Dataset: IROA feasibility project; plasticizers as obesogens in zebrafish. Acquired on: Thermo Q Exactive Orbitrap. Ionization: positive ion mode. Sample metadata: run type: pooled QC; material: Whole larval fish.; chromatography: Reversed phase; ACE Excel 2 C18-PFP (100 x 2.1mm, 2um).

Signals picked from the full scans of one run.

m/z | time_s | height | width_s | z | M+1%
154.057 | 551 | 2.7e5 | 2 | 2 | 19
145.051 | 551 | 2.0e5 | 2 | - | -
157.576 | 551 | 1.3e5 | 2 | 2 | 21
101.060 | 551 | 1.4e6 | 2 | 1 | 7
278.197 | 551 | 1.2e6 | 2 | 1 | 15
197.117 | 551 | 1.0e6 | 2 | 1 | 13
79.018 | 551 | 8.0e5 | 5 | - | -
264.179 | 551 | 4.7e5 | 2 | 1 | 13
111.541 | 551 | 3.6e5 | 3 | - | -
83.049 | 551 | 2.6e5 | 2 | - | -
164.546 | 551 | 2.3e5 | 2 | 2 | 17
87.081 | 551 | 1.6e5 | 2 | - | -
509.233 | 552 | 5.9e5 | 2 | 1 | 26
503.216 | 552 | 5.8e5 | 2 | 1 | 23
271.095 | 552 | 4.2e5 | 3 | 1 | 17
105.091 | 552 | 4.0e5 | 2 | - | -
327.076 | 552 | 2.0e5 | 2 | - | -
226.038 | 552 | 1.7e5 | 2 | - | -
136.046 | 552 | 1.4e5 | 2 | - | -
317.090 | 552 | 1.4e5 | 2 | - | -
113.036 | 552 | 1.3e5 | 3 | - | -
312.111 | 552 | 4.2e5 | 2 | 1 | 16
148.571 | 552 | 3.3e5 | 2 | - | -
167.561 | 552 | 1.9e5 | 2 | - | -
258.143 | 552 | 1.4e5 | 2 | - | -
247.108 | 552 | 3.4e5 | 2 | 1 | 17
242.138 | 552 | 7.8e5 | 3 | 1 | 14
225.112 | 552 | 2.7e5 | 5 | 1 | 14
227.128 | 552 | 1.6e5 | 5 | - | -
229.143 | 552 | 1.6e5 | 3 | - | -
155.106 | 552 | 5.6e5 | 3 | 1 | 9
202.144 | 552 | 5.5e5 | 2 | 1 | 11
157.086 | 552 | 2.8e5 | 2 | 1 | 12
127.112 | 552 | 1.6e5 | 3 | - | -
284.185 | 552 | 1.4e5 | 3 | - | -
459.190 | 553 | 4.0e5 | 1 | 1 | 20
195.102 | 553 | 2.1e5 | 3 | - | -
213.111 | 553 | 5.6e5 | 2 | - | -
465.207 | 553 | 5.4e5 | 1 | 1 | 27
230.138 | 553 | 5.0e5 | 2 | 1 | 13
